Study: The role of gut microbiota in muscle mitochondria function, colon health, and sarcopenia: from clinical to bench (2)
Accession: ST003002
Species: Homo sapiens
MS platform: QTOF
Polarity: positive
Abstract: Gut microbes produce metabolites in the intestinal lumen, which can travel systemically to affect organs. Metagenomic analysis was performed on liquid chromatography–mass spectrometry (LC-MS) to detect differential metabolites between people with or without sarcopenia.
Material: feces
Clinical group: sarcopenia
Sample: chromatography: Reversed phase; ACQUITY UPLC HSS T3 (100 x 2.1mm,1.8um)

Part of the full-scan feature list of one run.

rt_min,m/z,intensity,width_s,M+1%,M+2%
11.76,429.335,1.2e3,3,29,-
11.77,658.507,3.3e2,5,-,-
11.78,459.346,6.4e2,3,-,-
11.82,593.274,8.9e2,4,38,-
11.82,577.482,2.9e2,4,-,-
11.85,529.889,3.4e2,9,-,-
11.93,556.441,3.1e2,17,-,-
11.94,540.446,2.6e2,4,-,-
11.97,512.415,2.4e2,4,-,-
11.98,673.538,3.2e2,4,-,-
11.99,87.044,2.8e2,7,-,-
12.02,695.520,5.2e2,8,-,-
12.02,595.432,3.9e2,22,-,-
12.03,535.269,6.4e2,3,-,-
12.04,570.915,5.9e2,4,-,-
12.04,529.889,1.2e3,4,40,-
12.04,443.334,4.4e2,12,-,-
12.05,130.159,5.2e2,10,-,-
12.06,399.307,3.0e2,3,-,-
12.07,107.967,1.5e3,3,-,-
12.07,469.328,1.2e3,12,30,-
12.07,80.948,9.9e2,3,-,-
12.07,487.360,4.4e2,4,-,-
12.08,158.964,4.1e2,18,-,-
12.08,229.141,3.1e2,5,-,-
12.08,244.953,5.4e2,2,-,-
12.10,202.969,1.1e3,2,-,-
12.11,265.111,1.0e3,3,-,-
12.11,122.072,6.2e2,2,-,-
12.12,329.007,9.2e2,2,-,-
12.13,278.955,6.5e2,2,-,-
12.13,82.998,1.1e3,3,-,-
12.13,141.040,5.7e2,2,-,-
12.13,381.297,4.1e2,12,-,-
12.14,282.014,1.3e3,2,-,-
12.14,480.979,9.3e2,2,-,-
12.14,578.958,8.9e2,7,-,-
12.14,342.960,4.9e2,10,-,-
12.15,556.964,1.1e3,3,-,-
12.15,175.028,7.3e2,11,-,-
12.15,99.979,7.3e2,14,-,-
12.15,457.283,5.8e2,5,-,-
12.16,654.944,1.3e3,4,-,-
12.16,418.946,8.9e2,4,-,-
12.16,187.064,7.8e2,8,-,-
12.16,102.969,6.4e2,7,-,-
12.17,730.930,1.4e3,3,-,-
12.17,158.997,1.3e3,9,-,-
12.17,493.948,4.6e2,2,-,-
12.17,888.919,4.4e2,2,-,-
12.17,576.935,4.0e2,3,-,-
12.17,592.912,2.7e2,2,-,-
12.18,432.926,1.3e3,4,-,-
12.18,315.006,1.2e3,4,-,-
12.18,590.914,7.6e2,3,-,-
12.18,315.963,6.1e2,5,-,-
12.18,497.959,5.8e2,4,-,-
12.18,434.922,4.6e2,4,-,-
12.18,514.928,4.3e2,6,-,-
12.18,512.929,4.0e2,5,-,-
12.18,100.957,3.9e2,5,-,-
12.18,345.052,3.8e2,3,-,-
12.18,159.970,1.3e3,9,-,-
12.18,276.932,1.1e3,5,-,-
12.18,354.941,7.6e2,8,-,-
12.18,374.938,6.8e2,10,-,-
12.18,333.017,3.0e2,2,-,-
12.18,85.942,2.9e2,6,-,-
12.19,199.001,6.9e2,6,-,-
12.19,532.926,3.0e2,4,-,-
12.20,356.940,6.7e2,10,-,-
12.23,130.159,3.6e2,19,-,-
12.25,456.941,4.0e2,10,-,-
12.25,216.950,3.4e2,11,-,-
12.25,502.972,3.3e2,5,-,-
12.26,261.101,3.1e2,8,-,-
12.27,344.984,7.6e2,8,-,-
12.27,360.958,2.6e2,5,-,-
12.29,278.955,4.4e2,10,-,-
12.33,104.993,1.1e3,11,-,-
12.36,272.937,3.0e2,3,-,-
12.38,155.974,3.9e2,4,-,-
12.39,227.126,1.2e3,20,-,-
12.39,80.948,5.4e2,6,-,-
12.39,115.957,4.4e2,6,-,-
12.39,205.143,3.9e2,11,-,-
12.40,74.932,6.3e2,5,-,-
12.43,163.133,1.3e3,16,-,-
12.43,89.060,4.9e2,18,-,-
12.43,177.947,2.8e2,5,-,-
12.44,87.044,9.3e2,14,-,-
12.47,86.061,4.4e2,19,-,-
12.48,338.967,4.7e2,6,-,-
12.48,100.076,4.6e2,30,-,-
12.48,262.981,4.3e2,5,-,-
12.50,102.969,3.4e2,11,-,-
12.51,104.993,6.3e2,14,-,-
12.52,107.070,5.3e2,18,-,-
12.53,187.064,4.9e2,15,-,-
12.55,240.987,2.5e2,5,-,-
12.56,175.028,3.4e2,12,-,-
12.61,107.967,5.2e2,14,-,-
12.61,82.999,3.8e2,13,-,-
12.63,74.932,3.6e2,12,-,-
12.63,133.929,2.9e2,4,-,-
12.63,124.024,8.9e2,15,-,-
12.66,70.992,3.6e2,11,-,-
12.77,194.963,4.8e2,38,-,-
12.77,142.938,5.0e2,24,-,-
12.78,136.922,1.5e3,28,-,-
12.78,74.932,2.7e2,2,-,-
12.82,218.974,3.7e2,21,-,-
12.84,87.044,2.9e2,3,-,-
12.85,130.966,3.0e2,5,-,-
12.91,116.437,5.1e2,33,-,-
12.92,136.951,2.6e2,4,-,-
12.92,115.958,3.8e2,5,-,-
12.92,104.959,2.9e2,5,-,-
12.98,86.061,4.7e2,24,-,-
13.00,78.023,3.2e2,2,-,-
13.02,61.527,2.5e2,3,-,-
13.02,144.982,8.4e2,37,-,-
13.03,130.966,3.4e2,9,-,-
13.05,91.015,3.3e2,7,-,-
13.06,146.979,4.3e2,17,-,-
13.07,115.956,4.0e2,9,-,-
13.07,71.930,2.7e2,4,-,-
13.07,81.938,3.3e2,11,-,-
13.10,85.943,3.5e2,4,-,-
13.10,234.890,3.2e2,60,-,-
13.12,90.936,4.0e2,30,-,-
13.16,142.939,2.3e2,3,-,-
13.17,145.966,2.9e2,4,-,-
13.28,158.019,2.4e2,3,-,-
13.30,158.937,3.7e2,3,-,-
13.31,146.978,4.5e2,22,-,-
13.37,126.999,3.3e2,2,-,-
13.40,217.038,2.8e2,5,-,-
13.40,116.437,2.7e2,7,-,-
13.41,131.974,2.8e2,4,-,-
13.41,100.973,3.0e2,4,-,-
13.43,170.982,3.0e2,19,-,-
13.44,295.957,2.8e2,8,-,-
13.46,262.981,2.9e2,7,-,-
13.47,131.974,3.7e2,28,-,-
13.51,338.966,3.5e2,4,-,-
13.51,61.527,3.2e2,33,-,-
13.51,194.962,3.0e2,5,-,-
13.52,175.964,2.7e2,4,-,-
13.53,145.966,3.5e2,18,-,-
13.54,55.934,2.8e2,2,-,-
13.56,233.004,2.7e2,6,-,-
13.56,100.973,2.9e2,4,-,-
13.64,99.924,3.6e2,47,-,-
13.66,240.987,2.9e2,12,-,-
13.67,118.909,3.0e2,9,-,-
13.67,194.962,2.7e2,5,-,-
13.68,371.942,3.0e2,16,-,-
13.69,81.938,2.8e2,14,-,-
13.69,84.996,2.6e2,7,-,-
13.76,85.944,2.6e2,4,-,-
13.77,116.437,2.9e2,3,-,-
13.77,107.086,2.6e2,2,-,-
13.80,116.927,3.8e2,27,-,-
13.80,183.953,3.4e2,5,-,-
13.81,65.966,2.8e2,6,-,-
13.83,80.948,3.5e2,15,-,-
13.83,217.038,3.3e2,19,-,-
13.87,84.996,2.3e2,3,-,-
13.89,100.973,4.4e2,12,-,-
13.93,240.987,3.2e2,6,-,-
